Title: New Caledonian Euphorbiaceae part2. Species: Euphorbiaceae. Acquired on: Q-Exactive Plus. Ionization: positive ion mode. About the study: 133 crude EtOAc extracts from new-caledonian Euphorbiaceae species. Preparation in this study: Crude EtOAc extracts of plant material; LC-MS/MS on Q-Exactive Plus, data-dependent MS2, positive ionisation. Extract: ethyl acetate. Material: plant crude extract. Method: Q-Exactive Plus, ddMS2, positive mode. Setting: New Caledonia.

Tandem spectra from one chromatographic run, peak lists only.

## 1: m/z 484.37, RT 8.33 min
(63.938 37)
(199.094 14)
(484.370 999)

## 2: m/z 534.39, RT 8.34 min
(64.096 63)
(145.029 411)
(146.032 57)
(177.055 999)
(178.058 170)

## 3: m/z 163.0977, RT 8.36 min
(54.035 849)
(72.938 47)
(81.045 756)
(82.053 53)
(95.061 117)
(97.076 62)
(107.086 75)
(113.964 167)
(117.034 86)
(121.064 98)
(121.076 64)
(122.071 975)
(123.079 88)
(135.044 254)
(136.087 390)
(145.028 159)
(146.071 47)
(163.098 999)

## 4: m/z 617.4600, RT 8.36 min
(63.996 19)
(64.000 15)
(617.458 999)

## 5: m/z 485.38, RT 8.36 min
(57.071 6)
(65.886 5)
(89.060 12)
(485.379 999)

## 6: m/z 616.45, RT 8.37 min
(89.060 21)
(331.173 29)
(332.176 9)
(616.448 999)

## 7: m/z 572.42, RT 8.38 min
(89.060 12)
(287.146 37)
(288.150 7)
(572.421 999)

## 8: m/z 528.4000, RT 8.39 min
(89.060 14)
(243.119 28)
(528.395 999)

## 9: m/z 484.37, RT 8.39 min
(89.060 31)
(95.086 12)
(199.094 18)
(484.369 999)

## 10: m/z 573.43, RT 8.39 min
(572.421 495)
(573.432 999)

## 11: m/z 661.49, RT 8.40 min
(89.060 5)
(661.485 999)

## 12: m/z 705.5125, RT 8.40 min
(281.010 16)
(705.511 999)

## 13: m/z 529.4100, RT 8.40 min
(89.060 9)
(529.406 999)

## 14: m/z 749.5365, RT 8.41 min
(65.885 6)
(65.889 5)
(81.070 7)
(93.070 6)
(95.086 15)
(105.070 5)
(109.101 13)
(133.101 6)
(749.533 999)

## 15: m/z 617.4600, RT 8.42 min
(69.071 12)
(81.070 14)
(95.086 18)
(121.102 10)
(617.459 999)

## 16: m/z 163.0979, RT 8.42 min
(54.035 853)
(81.045 725)
(82.053 47)
(95.061 119)
(97.076 48)
(107.086 62)
(110.072 43)
(113.964 112)
(120.056 49)
(121.064 82)
(121.076 74)
(122.072 893)
(123.079 60)
(135.044 67)
(136.087 432)
(140.082 53)
(146.071 50)
(163.098 999)

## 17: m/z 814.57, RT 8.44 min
(447.218 53)
(461.233 73)
(462.238 60)
(507.278 85)
(508.279 44)
(534.263 244)
(535.270 999)
(536.274 500)
(537.277 54)

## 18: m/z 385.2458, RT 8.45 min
(57.071 42)
(71.086 48)
(102.012 388)
(118.973 58)
(160.995 777)
(273.120 999)
(274.123 85)
(385.246 307)

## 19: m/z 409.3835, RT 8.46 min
(69.071 220)
(81.071 576)
(83.086 174)
(93.070 135)
(95.086 999)
(107.086 273)
(109.102 593)
(121.102 354)
(123.117 430)
(133.101 174)
(135.117 277)
(137.133 609)
(147.117 185)
(149.133 260)
(161.133 160)
(163.148 245)
(203.180 155)
(229.196 277)

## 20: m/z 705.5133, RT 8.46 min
(81.071 12)
(89.060 14)
(109.101 6)
(135.117 5)
(705.512 999)

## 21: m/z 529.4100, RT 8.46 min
(81.071 6)
(89.060 5)
(529.407 999)

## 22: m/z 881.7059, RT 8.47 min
(81.070 5)
(109.102 6)
(597.435 38)
(881.695 999)

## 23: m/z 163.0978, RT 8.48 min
(54.035 741)
(68.050 39)
(81.045 649)
(82.053 48)
(95.061 117)
(97.076 49)
(110.072 38)
(113.964 84)
(120.056 50)
(121.064 83)
(121.076 66)
(122.071 927)
(123.080 68)
(136.087 407)
(140.082 60)
(146.071 42)
(163.098 999)

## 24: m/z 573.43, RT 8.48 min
(89.060 13)
(95.086 6)
(573.432 999)

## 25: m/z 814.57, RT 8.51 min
(447.218 57)
(461.234 81)
(462.237 71)
(507.278 90)
(508.280 44)
(534.263 243)
(535.270 999)
(536.273 504)
(537.277 51)

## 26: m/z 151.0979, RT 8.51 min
(56.050 34)
(67.030 50)
(68.050 163)
(69.045 149)
(82.066 58)
(83.061 109)
(84.056 59)
(95.061 34)
(97.076 52)
(109.076 160)
(110.072 464)
(111.079 632)
(122.071 60)
(123.092 34)
(124.087 171)
(134.071 126)
(135.092 40)
(151.098 999)

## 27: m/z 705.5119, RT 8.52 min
(57.071 6)
(69.071 7)
(81.070 7)
(83.086 5)
(91.055 7)
(93.071 14)
(95.086 18)
(107.086 8)
(109.102 6)
(121.102 5)
(135.117 6)
(495.264 6)
(705.512 999)

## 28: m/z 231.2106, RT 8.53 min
(69.070 177)
(81.070 257)
(93.070 175)
(95.086 574)
(105.070 101)
(107.086 304)
(109.101 517)
(119.086 131)
(121.101 532)
(123.117 464)
(133.101 137)
(135.117 490)
(137.132 128)
(147.117 343)
(149.132 346)
(161.132 424)
(175.148 340)
(231.211 999)

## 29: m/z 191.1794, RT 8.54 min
(55.055 125)
(57.071 69)
(69.071 333)
(79.055 65)
(81.070 272)
(83.086 245)
(93.070 335)
(95.086 709)
(97.102 198)
(107.086 700)
(109.102 585)
(121.101 879)
(123.117 101)
(135.117 999)
(136.120 74)
(149.082 204)
(149.133 235)
(191.180 772)

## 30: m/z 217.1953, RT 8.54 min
(67.055 101)
(69.071 120)
(81.071 286)
(93.070 154)
(95.086 539)
(105.070 219)
(107.086 431)
(109.102 649)
(119.086 226)
(121.101 512)
(123.117 278)
(133.101 206)
(135.117 227)
(147.117 411)
(161.133 658)
(175.098 81)
(175.149 133)
(217.195 999)

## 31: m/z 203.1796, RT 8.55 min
(69.070 92)
(81.070 207)
(93.070 98)
(95.086 503)
(105.070 223)
(107.086 331)
(109.101 343)
(119.086 267)
(120.056 67)
(121.101 163)
(123.117 71)
(133.101 397)
(147.117 602)
(161.082 388)
(161.133 195)
(162.086 76)
(175.148 73)
(203.179 999)

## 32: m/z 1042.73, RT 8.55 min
(1041.728 906)
(1042.730 999)

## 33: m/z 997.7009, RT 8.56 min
(997.702 999)

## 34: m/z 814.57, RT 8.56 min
(447.217 47)
(461.233 82)
(462.238 49)
(507.278 81)
(534.263 222)
(535.270 999)
(536.273 487)
(537.277 51)

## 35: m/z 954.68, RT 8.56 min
(953.675 940)
(954.678 999)

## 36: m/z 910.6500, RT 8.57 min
(909.649 888)
(910.652 999)

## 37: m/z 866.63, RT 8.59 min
(865.622 924)
(866.626 999)

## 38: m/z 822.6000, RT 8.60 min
(821.597 924)
(822.601 999)

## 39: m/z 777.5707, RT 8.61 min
(777.571 999)

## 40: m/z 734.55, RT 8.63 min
(733.543 999)
(734.547 799)

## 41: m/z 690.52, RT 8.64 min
(689.518 999)
(690.521 755)

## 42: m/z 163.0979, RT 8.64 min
(54.035 927)
(68.050 39)
(81.045 757)
(82.053 49)
(95.061 123)
(97.076 49)
(113.964 61)
(120.055 44)
(121.064 85)
(121.076 65)
(122.072 938)
(123.081 66)
(135.044 84)
(136.087 454)
(140.082 55)
(145.028 50)
(146.071 53)
(163.098 999)

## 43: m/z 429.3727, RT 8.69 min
(57.071 459)
(69.070 547)
(71.086 390)
(81.070 956)
(85.102 347)
(95.086 999)
(97.102 342)
(107.086 331)
(109.101 493)
(121.101 297)
(123.117 282)
(135.117 303)
(157.101 343)
(159.117 374)
(175.112 613)
(311.295 402)
(411.361 562)
(429.373 734)

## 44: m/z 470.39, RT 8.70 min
(469.387 999)
(470.390 821)

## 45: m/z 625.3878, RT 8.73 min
(89.060 103)
(201.016 999)
(202.020 50)
(625.388 161)

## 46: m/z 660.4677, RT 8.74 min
(58.066 999)
(89.061 49)

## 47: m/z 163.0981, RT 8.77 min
(54.035 836)
(81.045 705)
(89.039 57)
(95.061 117)
(97.077 68)
(107.050 49)
(113.964 122)
(117.034 183)
(121.064 71)
(121.076 61)
(122.072 991)
(123.079 59)
(135.044 484)
(136.087 498)
(140.082 59)
(145.029 288)
(146.072 45)
(163.098 999)

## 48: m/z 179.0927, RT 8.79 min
(56.014 378)
(68.050 54)
(95.061 279)
(96.056 47)
(97.040 261)
(97.076 68)
(110.072 95)
(120.056 53)
(136.087 136)
(137.082 999)
(138.086 43)
(138.102 97)
(161.082 52)
(162.102 60)
(179.093 183)

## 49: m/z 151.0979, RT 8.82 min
(67.030 69)
(68.050 154)
(69.045 125)
(82.066 61)
(83.061 116)
(84.056 57)
(95.061 36)
(97.077 45)
(107.061 34)
(109.076 167)
(110.072 510)
(111.079 732)
(122.071 55)
(123.092 39)
(124.087 171)
(134.071 117)
(135.092 45)
(151.098 999)

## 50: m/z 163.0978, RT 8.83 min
(54.035 841)
(81.045 684)
(82.053 44)
(95.061 109)
(97.076 43)
(113.964 132)
(117.034 48)
(121.064 70)
(121.076 61)
(122.071 964)
(123.081 63)
(135.044 98)
(136.087 449)
(140.082 49)
(145.028 67)
(146.071 39)
(163.098 999)

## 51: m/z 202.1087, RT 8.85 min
(79.030 53)
(93.045 63)
(119.060 42)
(120.056 183)
(121.064 40)
(134.071 50)
(161.082 999)
(162.089 63)
(179.093 54)
(202.109 185)

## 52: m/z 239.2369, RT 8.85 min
(55.055 198)
(57.071 999)
(67.055 406)
(69.070 284)
(71.086 574)
(81.070 550)
(83.086 347)
(85.065 68)
(85.102 259)
(89.060 139)
(95.086 828)
(96.089 43)
(97.102 151)
(109.102 254)
(123.117 65)
(198.078 45)

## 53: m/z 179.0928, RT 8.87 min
(56.014 475)
(68.050 66)
(95.061 296)
(96.056 55)
(97.040 287)
(97.076 66)
(110.072 90)
(111.092 45)
(112.087 54)
(120.056 65)
(136.087 138)
(137.082 999)
(137.107 47)
(138.102 112)
(161.082 81)
(162.103 76)
(179.093 220)

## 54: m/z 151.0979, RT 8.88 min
(67.030 71)
(68.050 144)
(69.045 109)
(82.066 56)
(83.061 113)
(84.056 56)
(93.045 36)
(95.061 45)
(97.076 55)
(109.077 161)
(110.072 540)
(111.079 671)
(122.071 58)
(123.092 38)
(124.087 166)
(134.071 125)
(135.092 51)
(151.098 999)

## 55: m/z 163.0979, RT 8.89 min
(54.035 766)
(68.050 37)
(81.045 623)
(95.061 132)
(97.076 53)
(113.964 112)
(120.056 39)
(121.064 70)
(121.076 66)
(122.071 873)
(123.079 75)
(135.044 52)
(136.087 459)
(140.082 56)
(146.071 46)
(163.098 999)

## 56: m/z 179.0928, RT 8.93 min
(56.014 499)
(68.050 65)
(95.061 288)
(96.056 47)
(97.040 302)
(97.076 84)
(110.072 122)
(111.092 50)
(112.087 57)
(120.056 58)
(121.077 50)
(136.087 171)
(137.082 999)
(137.107 47)
(138.102 131)
(161.082 68)
(162.102 100)
(179.093 207)

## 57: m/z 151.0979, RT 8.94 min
(67.030 71)
(68.050 122)
(69.045 111)
(82.066 56)
(83.061 100)
(84.056 64)
(93.045 39)
(95.061 48)
(97.076 48)
(109.076 170)
(110.072 529)
(111.079 664)
(122.071 49)
(123.092 39)
(124.087 177)
(134.071 136)
(135.092 48)
(151.098 999)

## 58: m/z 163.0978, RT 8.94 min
(54.035 819)
(81.045 639)
(95.061 131)
(97.076 56)
(113.964 100)
(121.064 85)
(121.076 69)
(122.071 949)
(123.080 69)
(136.087 495)
(140.082 49)
(146.071 42)
(163.098 999)

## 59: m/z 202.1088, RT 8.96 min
(79.030 49)
(93.045 55)
(120.056 157)
(121.064 54)
(134.071 51)
(161.082 999)
(162.089 60)
(175.098 43)
(179.093 60)
(202.109 183)

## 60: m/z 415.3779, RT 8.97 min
(55.055 125)
(57.071 999)
(67.055 195)
(69.070 241)
(71.086 788)
(81.070 368)
(83.086 270)
(85.102 499)
(89.060 109)
(93.070 53)
(95.086 640)
(97.102 226)
(109.102 289)
(111.117 52)
(123.117 166)
(151.076 322)
(161.133 57)
(177.091 41)
